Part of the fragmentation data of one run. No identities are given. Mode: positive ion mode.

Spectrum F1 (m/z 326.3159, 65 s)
strong (>30%): 285.2783
medium (5-30%): 97.1002 103.0754 109.0999 153.1285 267.2672 268.2667 286.2831 303.2905 304.2884
weak (<5%): 95.0865 111.1209 139.1138 141.1559 173.1522 209.1893 229.2227 287.2874

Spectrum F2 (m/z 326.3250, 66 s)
strong (>30%): 285.2782
medium (5-30%): 115.0511 117.0923 121.0996 125.1304 166.0877 171.1398 187.1695 191.1805 267.2668 268.2713 286.2803 303.2893 304.3023
weak (<5%): 97.1030 155.1067 159.1389 263.9028

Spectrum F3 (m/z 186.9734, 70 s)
strong (>30%): 115.0520 146.0591
medium (5-30%): 105.0752 116.0595 117.0570 118.0641 119.9755 140.0478 142.0635 143.0718 143.9974 144.0827 145.0802 145.9243 147.0610 163.0069 170.0559 171.0618

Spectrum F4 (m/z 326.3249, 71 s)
strong (>30%): 285.2794
medium (5-30%): 109.1004 121.0974 123.1186 137.1292 149.1312 153.1223 207.2078 247.2474 249.2561 263.9157 267.2658 268.2712 286.2831 303.2889 303.3761 304.2952 308.1423

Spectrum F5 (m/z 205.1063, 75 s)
strong (>30%): 188.0707
medium (5-30%): 115.0536 118.0644 143.0722 144.0798 146.0602 159.0915 189.0735
weak (<5%): 117.0578 132.0800 142.0659 147.0630 170.0590

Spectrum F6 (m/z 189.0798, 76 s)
strong (>30%): 115.0551 146.0605
medium (5-30%): 116.0567 117.0671 118.0651 119.0682 124.0802 134.0711 141.0568 142.0655 143.0730 144.0809 145.0825 145.1115 147.0619 153.0315 155.0623 166.9884

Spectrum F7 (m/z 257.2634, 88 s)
strong (>30%): 89.0584 95.0840 101.0609 103.0749 103.0916 107.0878 109.1006 111.0821 113.1293 129.0950 135.1191 145.1234 163.1467 181.1554 201.1926 204.9447 212.1018 255.1149

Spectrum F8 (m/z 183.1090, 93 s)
strong (>30%): 94.9793 95.9714 97.9659 101.9401 113.9647 123.0789 137.0571 139.9806 140.9480 141.9589 149.0924 155.0770 155.1166 157.9909 159.9701 159.9928 165.0864 181.0816

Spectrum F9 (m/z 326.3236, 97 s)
strong (>30%): 285.2790
medium (5-30%): 109.1004 137.1324 207.2108 249.2564 265.2508 267.2683 268.2690 286.2825 303.2882
weak (<5%): 100.1196 139.1404 187.1717 201.1851 203.0733 229.1104 247.2408 306.1458

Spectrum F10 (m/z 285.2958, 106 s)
strong (>30%): 103.0726 115.0724 117.0896 121.1033 125.1333 135.1134 149.0633 149.1337 163.1464 165.1590 173.0595 177.1627 187.1651 201.1823 209.1931 229.2128 265.2520 283.2757

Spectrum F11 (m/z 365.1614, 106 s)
strong (>30%): 113.0975 181.0804 251.0254 254.0680 255.0323 278.8593 322.0178 323.0533 344.1854 363.1399

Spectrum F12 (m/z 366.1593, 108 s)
strong (>30%): 105.0345 181.0857 197.0555 208.0100 235.9651 243.0974 285.2777

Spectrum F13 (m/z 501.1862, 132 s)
strong (>30%): 137.0246 137.0594 138.0663 145.0611 154.0538 171.1061 177.0552 184.0784 185.0833 252.1007 267.1036 303.1151 369.1202 370.0413 404.0983 443.2977 457.0355 499.1705

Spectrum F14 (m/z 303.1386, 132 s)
strong (>30%): 137.0600
medium (5-30%): 94.0417 122.0349 138.0636 152.0639 159.0895 169.0603 171.1022 180.0572 285.2772
weak (<5%): 116.0449 117.0494 129.0702 149.0573 153.0647 165.0747 285.1427 286.2832

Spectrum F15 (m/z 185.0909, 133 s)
strong (>30%): 125.0596 153.0543 154.0605
medium (5-30%): 94.0419 95.0122 100.9329 110.0376 111.0425 123.0789 131.0017 141.9814 145.9309 152.9404 155.0672 156.0367 165.0934 167.0694 181.9536

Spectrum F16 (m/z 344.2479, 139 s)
strong (>30%): 133.0860 163.0753 327.2012
medium (5-30%): 89.0658 105.0333 106.0361 107.0470 134.0894 177.1107 185.0798 211.0714 218.0731 239.1485 253.0945 309.1938 311.1250 328.2075 329.2097

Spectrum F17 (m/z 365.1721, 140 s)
strong (>30%): 109.0640 144.1263 167.0672 231.1109 243.1012 247.0940 264.0547 323.9330 360.1719 363.1642

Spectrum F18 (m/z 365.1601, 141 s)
strong (>30%): 143.0757 163.0680 189.0889 254.0459 261.0524 285.0722 363.1664

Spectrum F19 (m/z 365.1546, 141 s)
strong (>30%): 117.0322 121.0253 123.0459 167.0680 193.0849 217.0351 243.1022 270.0654 283.0539 287.0730 363.1649

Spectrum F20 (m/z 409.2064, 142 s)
strong (>30%): 136.0721 147.9561 165.0525 183.1410 198.9776 208.1420 250.0814 251.1275 286.1205 325.1129 369.9993 407.2057

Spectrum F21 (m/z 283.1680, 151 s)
strong (>30%): 103.0775 123.1186 147.0819 217.1199 251.0892 260.0959 265.1434 281.1358
medium (5-30%): 115.0724 116.9590 127.0405 127.0812 145.1210 158.9975 163.1086 236.0812 267.1490 268.0742

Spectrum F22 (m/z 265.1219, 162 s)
strong (>30%): 207.0973 249.1133
medium (5-30%): 111.1146 115.0527 128.0604 130.0419 142.0810 156.0623 157.0477 170.0466 173.0634 189.0955 190.0637 205.0881 210.0481 211.1617 213.8367 246.0918

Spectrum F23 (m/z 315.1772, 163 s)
strong (>30%): 279.1384
medium (5-30%): 105.0321 115.0533 131.0488 149.0590 155.0598 161.0940 191.0898 199.0763 211.0759 212.0761 225.0928 237.0897 241.0875 256.1034 280.1418 297.1501 298.1561

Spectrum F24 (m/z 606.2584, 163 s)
strong (>30%): 129.0634 131.0427 144.0548 163.0426 203.0535 249.1045 251.1199 266.0875 267.1166 267.1392 269.1383 291.1295 319.3335 365.1328 366.1430 526.1880 541.2021 588.5289

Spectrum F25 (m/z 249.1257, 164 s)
strong (>30%): 115.0526 117.0645 128.0625 129.0694 143.0496 159.0816 161.0599 171.0818 173.0604 187.0748 204.0791 218.0917 219.0755 221.1147 247.2441
medium (5-30%): 121.0997 144.0544 215.1325

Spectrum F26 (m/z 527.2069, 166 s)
strong (>30%): 525.2873
medium (5-30%): 139.0286 181.0498 245.1071 325.0897 330.7962 343.1013 403.9582 525.2146
weak (<5%): 143.0709 155.0919 157.0615 163.0755 169.0525 201.0892 239.0843 292.0018

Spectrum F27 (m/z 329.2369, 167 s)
strong (>30%): 149.0596 175.1213 286.2809
medium (5-30%): 105.0336 155.1087 196.1801 216.1045 239.0659 244.0873 267.2196 285.2842 290.0753 293.1751 295.1324 304.2920 311.2000 327.0838 327.2148

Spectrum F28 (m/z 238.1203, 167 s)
strong (>30%): 103.0542 120.0802 192.1012
medium (5-30%): 98.0319 99.0423 104.0567 106.0353 106.0639 125.0950 128.0692 148.1084 166.0878 170.1581 175.1134 179.1113 193.1060 219.1020 236.1637

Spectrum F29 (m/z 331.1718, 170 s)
strong (>30%): 137.0589 149.0610 287.1277
medium (5-30%): 105.0340 150.0651 151.0750 163.0810 166.0795 189.0903 195.0819 207.1016 219.0846 223.0767 249.0891 253.0823 255.1016 285.1126 313.1405

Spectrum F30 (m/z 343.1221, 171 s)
strong (>30%): 181.0496
medium (5-30%): 145.0502 163.0762 182.0542 199.0594 325.0921 326.0955
weak (<5%): 108.0215 109.0261 110.0370 140.0487 147.1000 153.0554 155.0669 164.0772 183.0514 203.1158 297.1899

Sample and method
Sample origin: Homo sapiens
MS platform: maXis
Preparation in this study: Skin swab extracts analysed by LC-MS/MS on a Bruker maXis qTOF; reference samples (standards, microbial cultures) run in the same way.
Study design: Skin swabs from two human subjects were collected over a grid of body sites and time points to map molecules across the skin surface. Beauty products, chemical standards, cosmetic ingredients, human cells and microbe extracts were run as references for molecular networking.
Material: skin swab
Data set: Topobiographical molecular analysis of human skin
